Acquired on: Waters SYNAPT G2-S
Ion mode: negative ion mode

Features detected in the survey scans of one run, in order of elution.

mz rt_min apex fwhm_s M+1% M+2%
520.9102 9.00 5.7e2 3 - -
509.1468 9.00 4.5e2 3 - -
336.9733 9.00 3.7e2 4 - -
339.0199 9.00 3.3e2 3 - -
358.0589 9.00 4.5e2 3 - -
330.8791 9.00 3.6e2 3 - -
192.9284 9.00 3.4e2 8 - -
297.0245 9.00 3.2e2 3 - -
408.9995 9.03 4.2e2 2 - -
491.0938 9.03 4.1e2 2 - -
508.9581 9.03 4.4e2 1 - -
211.0806 9.03 3.5e2 4 - -
275.0661 9.04 6.0e2 3 - -
466.8528 9.04 4.1e2 5 - -
164.9269 9.04 3.4e2 3 - -
226.9109 9.05 3.8e2 6 - -
201.0375 9.05 3.6e2 3 - -
489.1924 9.08 8.1e2 6 - -
182.9882 9.08 5.6e2 7 - -
277.0041 9.08 3.2e2 3 - -
490.0915 9.09 4.9e2 22 - -
328.9959 9.09 4.3e2 3 - -
284.9745 9.09 3.4e2 10 - -
524.8500 9.10 3.5e2 2 - -
215.1287 9.11 5.0e2 3 - -
232.0798 9.11 3.4e2 4 - -
435.9947 9.11 3.4e2 3 - -
534.8422 9.11 3.4e2 9 - -
296.6157 9.11 5.5e2 3 - -
373.9876 9.11 4.2e2 18 - -
537.0992 9.13 4.8e2 7 - -
330.8811 9.13 5.5e2 8 - -
297.1162 9.13 3.3e2 2 - -
289.0611 9.15 3.5e2 6 - -
116.9286 9.15 4.7e2 2 - -
158.9778 9.15 4.2e2 1 - -
388.8724 9.15 3.3e2 3 - -
514.8941 9.16 3.3e2 2 - -
536.0966 9.16 9.2e2 9 - -
479.1504 9.16 3.9e2 4 - -
311.0534 9.16 4.9e2 4 - -
164.9281 9.16 4.8e2 4 - -
389.9894 9.16 4.5e2 2 - -
599.3175 9.16 3.6e2 7 - -
211.0790 9.17 3.6e2 6 - -
256.0522 9.17 3.7e2 7 - -
328.9027 9.17 3.4e2 4 - -
304.9154 9.18 4.3e2 2 - -
482.1461 9.18 3.9e2 4 - -
192.9300 9.18 3.8e2 1 - -
594.2394 9.18 3.2e2 5 - -
182.9897 9.19 4.8e2 2 - -
490.1948 9.19 4.4e2 11 - -
358.0644 9.20 5.2e2 2 - -
1035.4766 9.20 5.6e2 3 - -
1049.7975 9.20 3.7e2 3 - -
178.9487 9.20 3.2e2 4 - -
466.8550 9.21 3.6e2 6 - -
616.2228 9.21 3.5e2 3 - -
379.0365 9.21 3.3e2 2 - -
588.8931 9.21 3.4e2 3 - -
440.9750 9.22 4.2e2 2 - -
330.0656 9.22 3.5e2 6 - -
1035.1384 9.22 3.3e2 4 - -
412.9955 9.22 3.3e2 12 - -
210.9492 9.24 4.6e2 2 - -
687.1769 9.24 3.5e2 3 - -
376.8845 9.24 3.3e2 4 - -
408.8222 9.24 3.2e2 7 - -
378.9173 9.24 7.8e2 4 - -
331.0477 9.24 4.0e2 6 - -
368.8894 9.24 3.6e2 2 - -
157.0871 9.24 5.0e2 6 - -
479.1474 9.25 5.0e2 1 - -
508.9587 9.25 3.8e2 3 - -
213.0556 9.25 3.5e2 11 - -
534.8393 9.25 3.4e2 3 - -
241.1049 9.25 3.2e2 11 - -
509.1482 9.26 4.0e2 2 - -
254.9253 9.26 4.7e2 7 - -
599.3173 9.26 4.6e2 6 - -
452.9233 9.27 5.6e2 7 - -
206.9722 9.27 3.9e2 11 - -
134.9883 9.27 3.2e2 2 - -
328.9956 9.28 4.3e2 2 - -
303.0638 9.28 3.6e2 2 - -
508.1456 9.28 9.1e2 15 - -
284.9766 9.29 3.5e2 2 - -
159.8944 9.32 3.4e2 8 - -
162.8933 9.32 3.3e2 5 - -
224.9135 9.33 5.1e2 3 - -
330.0646 9.33 3.9e2 6 - -
330.8795 9.35 4.5e2 4 - -
249.1153 9.35 4.0e2 9 - -
462.8759 9.35 4.1e2 4 - -
229.9407 9.35 3.6e2 3 - -
491.0981 9.36 4.6e2 3 - -
384.9318 9.37 3.9e2 2 - -
331.0474 9.37 3.4e2 2 - -
508.9625 9.37 3.3e2 8 - -
389.9912 9.37 3.7e2 2 - -
514.8908 9.38 3.5e2 4 - -
386.0117 9.39 3.4e2 10 - -
687.1840 9.40 7.1e2 2 - -
320.8857 9.40 5.5e2 18 - -
304.9135 9.40 4.5e2 7 - -
296.6141 9.40 3.4e2 3 - -
178.9779 9.40 6.7e2 1 - -
509.1414 9.42 3.5e2 6 - -
241.1048 9.42 3.4e2 5 - -
210.9498 9.42 3.7e2 3 - -
239.0915 9.42 3.1e2 5 - -
157.0122 9.43 4.3e2 4 - -
616.2201 9.43 3.3e2 4 - -
374.9835 9.43 3.2e2 4 - -
256.0528 9.44 5.2e2 2 - -
175.9605 9.44 5.2e2 2 - -
311.0531 9.44 4.1e2 2 - -
322.9127 9.45 3.2e2 5 - -
398.8664 9.45 4.5e2 2 - -
232.0797 9.46 3.4e2 10 - -
275.0660 9.47 7.6e2 5 - -
320.0689 9.48 4.8e2 2 - -
490.1951 9.48 3.3e2 9 - -
384.9343 9.48 5.1e2 12 - -
331.0485 9.48 4.9e2 3 - -
586.0788 9.48 3.6e2 16 - -
337.9745 9.48 5.1e2 5 - -
226.9106 9.48 3.3e2 3 - -
334.9754 9.49 4.8e2 9 - -
334.0290 9.49 3.2e2 13 - -
150.9156 9.50 7.5e2 21 - -
311.0531 9.50 4.5e2 7 - -
144.9593 9.50 3.4e2 9 - -
394.8895 9.50 8.8e2 17 - -
418.1729 9.50 3.1e2 7 - -
347.1335 9.51 3.6e2 5 - -
283.1167 9.52 3.6e2 9 - -
509.1446 9.54 3.6e2 13 - -
141.0211 9.56 6.0e2 4 - -
387.0148 9.56 3.7e2 6 - -
408.9966 9.56 3.1e2 4 - -
482.1451 9.56 4.5e2 6 - -
396.8912 9.56 3.2e2 7 - -
218.9826 9.57 4.6e2 3 - -
206.9725 9.57 4.0e2 6 - -
164.9280 9.57 3.5e2 4 - -
452.9194 9.57 5.0e2 5 - -
306.9195 9.57 4.6e2 1 - -
330.0654 9.58 3.3e2 7 - -
259.0271 9.58 3.8e2 7 - -
272.0844 9.59 3.9e2 7 - -
138.0200 9.60 3.4e2 7 - -
688.1798 9.60 4.3e2 8 - -
332.0589 9.60 4.1e2 1 - -
276.0595 9.60 3.9e2 8 - -
489.1925 9.61 8.7e2 11 - -
93.0351 9.61 4.7e2 2 - -
482.1483 9.61 4.0e2 1 - -
410.9952 9.61 5.3e2 6 - -
623.2454 9.61 3.9e2 5 - -
408.9992 9.62 3.4e2 5 - -
378.9163 9.62 7.6e2 3 - -
687.1835 9.62 6.8e2 9 - -
358.0594 9.62 4.6e2 5 - -
303.0648 9.62 4.3e2 5 - -
587.0791 9.62 3.4e2 4 - -
289.0590 9.62 3.7e2 13 - -
407.0403 9.63 6.8e2 6 - -
259.0261 9.63 3.2e2 7 - -
305.0596 9.63 3.1e2 4 - -
408.9931 9.64 4.3e2 4 - -
491.0973 9.64 5.0e2 8 - -
568.0686 9.64 4.7e2 5 - -
412.9956 9.64 5.2e2 9 - -
336.9743 9.64 5.0e2 9 - -
539.1144 9.64 3.3e2 3 - -
440.9741 9.67 3.4e2 6 - -
337.9740 9.67 6.3e2 11 - -
378.9171 9.67 5.0e2 7 - -
409.9951 9.67 4.8e2 11 - -
452.9237 9.67 3.2e2 9 - -
89.0246 9.67 6.1e2 39 - -
479.1472 9.67 4.7e2 3 - -
332.0576 9.67 3.5e2 3 - -
406.9966 9.67 3.4e2 6 - -
537.1003 9.68 7.3e2 9 - -
193.0667 9.68 3.5e2 2 - -
455.1461 9.69 4.8e2 3 - -
718.1548 9.69 4.1e2 4 61 -
418.1716 9.69 3.5e2 7 - -
586.0787 9.69 5.3e2 14 - -
251.0190 9.69 4.7e2 7 - -
304.9138 9.70 5.5e2 3 - -
623.2477 9.70 5.1e2 6 - -
193.0692 9.70 4.2e2 18 - -
655.2196 9.70 4.0e2 3 - -
148.8999 9.70 3.5e2 4 - -
449.0376 9.70 3.2e2 3 - -
538.0958 9.70 3.2e2 5 - -
196.9207 9.71 4.0e2 10 - -
538.1063 9.71 3.2e2 4 - -
362.9570 9.71 3.1e2 9 - -
339.9752 9.71 6.2e2 6 - -
248.9731 9.71 4.5e2 10 - -
750.8173 9.73 9.0e2 2 76 -
296.0110 9.73 3.4e2 4 - -
201.1127 9.74 4.4e2 32 - -
287.0779 9.78 3.5e2 10 - -
379.0309 9.79 5.6e2 7 - -
482.1473 9.80 3.9e2 11 - -
780.9274 9.83 6.5e2 4 - -
780.4257 9.83 4.1e2 3 - -
333.0486 9.84 4.0e2 3 - -
316.9491 9.85 6.4e2 5 - -
342.9755 9.85 5.7e2 15 - -
407.0423 9.85 5.4e2 18 - -
343.0162 9.85 3.6e2 10 - -
490.0918 9.85 7.7e2 47 - -
157.0115 9.85 3.8e2 3 - -
338.9741 9.86 8.4e2 45 - -
284.9744 9.86 7.5e2 7 - -
239.0906 9.86 4.8e2 14 - -
283.1158 9.86 3.6e2 5 - -
358.0613 9.86 3.5e2 4 - -
329.1214 9.86 3.4e2 2 - -
418.1719 9.86 3.4e2 9 - -
217.1438 9.86 4.2e2 5 - -
913.4801 9.86 4.1e2 4 - -
289.0584 9.86 3.2e2 4 - -
257.0490 9.87 7.1e2 13 - -
512.2664 9.87 3.4e2 9 - -
568.2665 9.89 3.4e2 5 - -
479.1443 9.90 5.7e2 3 - -
476.1433 9.90 3.9e2 4 - -
598.0538 9.90 3.8e2 5 - -
334.9752 9.90 7.0e2 16 - -
335.0236 9.90 6.6e2 3 - -
304.9138 9.90 4.1e2 6 - -
478.1423 9.90 4.1e2 24 - -
209.0038 9.90 3.9e2 7 - -
718.1564 9.92 5.0e2 17 - -
420.1694 9.92 4.7e2 17 - -
493.0948 9.94 4.3e2 8 - -
172.9582 9.94 3.3e2 9 - -
656.2180 9.94 3.1e2 4 - -
569.0701 9.94 3.1e2 20 - -
259.0267 9.94 6.7e2 19 - -
239.0911 9.96 5.2e2 19 - -
321.0696 9.96 5.2e2 17 - -
228.9655 9.96 3.3e2 12 - -
271.1164 9.97 3.4e2 6 - -
251.0191 10.02 3.4e2 19 - -
253.1063 10.02 3.2e2 16 - -
257.0508 10.04 7.6e2 9 - -
371.0783 10.04 6.2e2 10 - -
277.0630 10.04 5.2e2 10 - -
623.2452 10.04 4.2e2 23 - -
597.0325 10.04 3.2e2 17 - -
655.2201 10.05 5.3e2 11 - -
334.9773 10.09 4.2e2 12 - -
363.0314 10.09 4.2e2 32 - -
215.1285 10.12 7.4e2 34 - -
189.1126 10.12 4.6e2 26 - -
667.3051 10.12 3.7e2 15 - -
596.2401 10.12 3.3e2 19 - -
332.0622 10.12 3.3e2 10 - -
289.0592 10.12 3.3e2 17 - -
389.0320 10.14 9.0e2 15 - -
568.0687 10.14 6.6e2 45 - -
360.9722 10.14 5.9e2 17 - -
362.9572 10.14 5.2e2 12 - -
491.0946 10.14 4.2e2 28 - -
583.0385 10.14 3.4e2 12 - -
676.0373 10.14 3.4e2 20 - -
508.1439 10.14 3.3e2 12 - -
508.9590 10.18 3.2e2 16 - -
287.0772 10.22 5.6e2 20 - -
227.1284 10.22 4.5e2 36 - -
583.1097 10.22 4.5e2 26 - -
678.0176 10.22 3.9e2 21 - -
336.9740 10.22 3.7e2 34 - -
330.9973 10.22 3.3e2 23 - -
328.9967 10.26 7.8e2 28 - -
456.0460 10.26 5.5e2 10 - -
392.9944 10.29 8.9e2 23 - -
530.2773 10.29 5.7e2 20 - -
433.1723 10.29 5.6e2 21 - -
273.1703 10.29 4.7e2 27 - -
482.1466 10.29 4.4e2 12 - -
213.1129 10.29 4.2e2 16 - -
601.3238 10.29 3.7e2 32 - -
237.0401 10.32 8.1e2 19 - -
287.1859 10.32 5.1e2 16 - -
241.1442 10.32 4.7e2 29 - -
301.1996 10.32 4.7e2 9 - -
231.1605 10.35 7.7e2 18 - -
375.1665 10.35 6.1e2 17 - -
154.9471 10.35 6.0e2 12 - -
255.1595 10.35 4.3e2 19 - -
257.0485 10.38 8.7e2 23 - -
263.1315 10.38 7.6e2 26 - -
480.1372 10.38 6.3e2 17 - -
309.0385 10.38 4.2e2 29 - -
377.0536 10.52 7.5e2 33 - -
294.6009 10.63 8.0e2 30 - -
217.0417 10.75 7.4e2 23 - -
612.1893 10.75 6.5e2 26 - -
490.0936 10.79 8.2e2 9 - -
591.3406 10.79 6.8e2 33 - -
337.9745 10.82 7.0e2 11 - -
171.1029 10.88 8.7e2 29 - -
694.1622 10.91 6.3e2 34 - -
678.1891 10.91 6.2e2 25 - -
218.0045 10.94 7.9e2 45 - -
371.0064 10.98 7.9e2 15 - -
287.0586 11.01 4.7e2 31 - -
397.2220 11.05 7.4e2 13 - -
235.9946 11.05 4.1e2 13 - -
285.0974 11.10 7.5e2 25 - -
269.1752 11.10 7.4e2 38 - -
249.1523 11.10 7.3e2 42 - -
355.1935 11.10 5.2e2 45 - -
648.1569 11.10 4.6e2 38 - -
248.9594 11.10 3.3e2 38 - -
685.2098 11.13 7.7e2 36 - -
281.1747 11.13 4.5e2 27 - -
327.1791 11.17 9.2e2 31 - -
255.1601 11.17 7.5e2 36 - -
135.9715 11.17 7.5e2 59 - -
494.2565 11.17 6.9e2 8 - -
359.2246 11.17 6.0e2 101 - -
180.9892 11.17 3.8e2 19 - -
564.3268 11.17 3.3e2 19 - -
441.2504 11.23 6.4e2 53 - -
96.9908 11.23 5.4e2 11 - -
273.2059 11.23 4.1e2 42 - -
357.2080 11.23 4.0e2 33 - -
190.9283 11.23 4.0e2 36 - -
375.2191 11.23 3.3e2 17 - -
256.1242 11.27 4.3e2 21 - -
323.1866 11.32 7.8e2 40 - -
251.1288 11.32 5.7e2 28 - -
312.1313 11.32 5.6e2 51 - -
363.2398 11.32 5.0e2 38 - -
289.6161 11.32 4.2e2 17 - -
333.2088 11.32 4.0e2 25 - -
407.0454 11.36 5.7e2 38 - -
259.1908 11.36 3.9e2 17 - -
597.2447 11.39 8.7e2 15 - -
377.2025 11.39 4.9e2 19 - -
407.2451 11.39 4.8e2 42 - -
146.9614 11.39 3.8e2 21 - -
545.2695 11.39 3.6e2 25 - -
319.1938 11.42 9.0e2 32 - -
183.1389 11.42 8.6e2 15 - -
405.2296 11.42 7.9e2 59 - -
337.1634 11.42 6.8e2 29 - -
225.1497 11.42 6.8e2 19 - -
333.0278 11.42 6.7e2 38 - -
59.0140 11.42 6.6e2 63 - -
435.2457 11.42 6.2e2 21 - -
295.1548 11.42 5.7e2 21 - -
146.9386 11.42 5.5e2 55 - -
465.0339 11.42 5.0e2 34 - -
309.1692 11.42 4.4e2 17 - -
299.1472 11.42 3.7e2 8 - -
389.2350 11.42 3.4e2 17 - -
613.3316 11.46 4.1e2 13 - -
323.1491 11.46 3.8e2 23 - -
112.9858 11.51 8.3e2 61 - -
169.9875 11.51 8.1e2 15 - -
361.2401 11.51 6.9e2 34 - -
421.1681 11.51 6.5e2 34 - -
325.2194 11.51 6.3e2 47 - -
301.0743 11.51 5.8e2 40 - -
339.1814 11.51 5.5e2 15 - -
647.3153 11.51 4.6e2 47 - -
539.1016 11.51 4.2e2 19 - -
434.2351 11.54 9.0e2 53 - -
269.9800 11.54 6.3e2 23 - -
287.2219 11.54 6.0e2 40 - -
218.9881 11.54 5.6e2 21 - -
705.3140 11.54 5.1e2 17 - -
353.1942 11.54 4.7e2 25 - -
518.2475 11.54 4.3e2 42 - -
632.1967 11.58 8.7e2 31 - -
495.0983 11.58 6.5e2 29 - -
666.2928 11.58 4.1e2 61 - -
552.0680 11.61 5.6e2 55 - -
341.1941 11.61 4.5e2 17 - -
313.1637 11.61 4.1e2 32 - -
569.0963 11.61 3.8e2 40 - -
802.5540 11.64 7.0e2 13 - -
316.6315 11.64 5.3e2 45 - -
251.1646 11.64 3.8e2 17 - -
463.0563 11.68 6.0e2 57 - -
146.9872 11.68 5.6e2 19 - -
560.3048 11.68 4.6e2 17 - -
429.2484 11.68 4.2e2 17 - -
